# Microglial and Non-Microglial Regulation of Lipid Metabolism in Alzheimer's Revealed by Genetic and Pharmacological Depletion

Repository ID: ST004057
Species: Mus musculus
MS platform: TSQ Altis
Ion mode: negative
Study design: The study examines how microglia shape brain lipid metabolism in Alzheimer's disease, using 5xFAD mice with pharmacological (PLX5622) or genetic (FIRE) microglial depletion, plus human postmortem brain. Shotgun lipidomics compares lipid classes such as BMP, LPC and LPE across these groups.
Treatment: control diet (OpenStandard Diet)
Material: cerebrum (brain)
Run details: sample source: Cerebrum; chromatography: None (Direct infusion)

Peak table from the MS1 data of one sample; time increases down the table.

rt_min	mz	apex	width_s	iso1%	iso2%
0.43	531.7	9.8e4	4	-	-
0.43	646.0	9.4e4	3	-	-
0.43	703.3	8.5e4	7	-	-
0.43	657.2	8.5e4	5	-	-
0.43	995.7	8.1e4	3	-	-
0.43	869.7	7.6e4	4	81	-
0.43	597.7	7.5e4	8	-	-
0.43	943.6	7.3e4	5	-	-
0.43	633.1	6.6e4	5	-	-
0.43	912.0	4.3e4	5	-	-
0.43	958.0	3.4e4	2	-	-
0.43	586.8	1.2e5	5	-	-
0.43	512.8	9.2e4	15	-	-
0.43	911.6	8.8e4	3	-	-
0.43	814.2	8.5e4	2	-	-
0.43	970.0	5.7e4	5	-	-
0.44	738.6	1.8e5	8	-	-
0.44	591.6	1.2e5	11	-	-
0.44	771.7	7.7e4	3	-	-
0.44	995.1	7.4e4	9	-	-
0.45	673.7	1.2e5	6	-	-
0.45	826.8	9.8e4	2	-	-
0.45	660.6	9.2e4	8	-	-
0.45	818.5	8.7e4	9	-	-
0.45	620.2	7.6e4	2	-	-
0.45	949.6	7.1e4	4	-	-
0.45	938.1	5.5e4	6	-	-
0.45	572.1	4.2e4	6	-	-
0.46	609.3	1.6e5	2	-	-
0.46	616.8	1.5e5	7	-	-
0.46	614.2	1.4e5	5	-	-
0.46	756.1	1.2e5	4	-	-
0.46	596.2	1.1e5	3	-	-
0.46	610.8	1.0e5	3	-	-
0.46	520.0	8.4e4	3	-	-
0.46	533.3	6.8e4	6	-	-
0.46	638.9	6.3e4	3	-	-
0.46	988.0	6.0e4	3	-	-
0.46	955.8	6.0e4	5	-	-
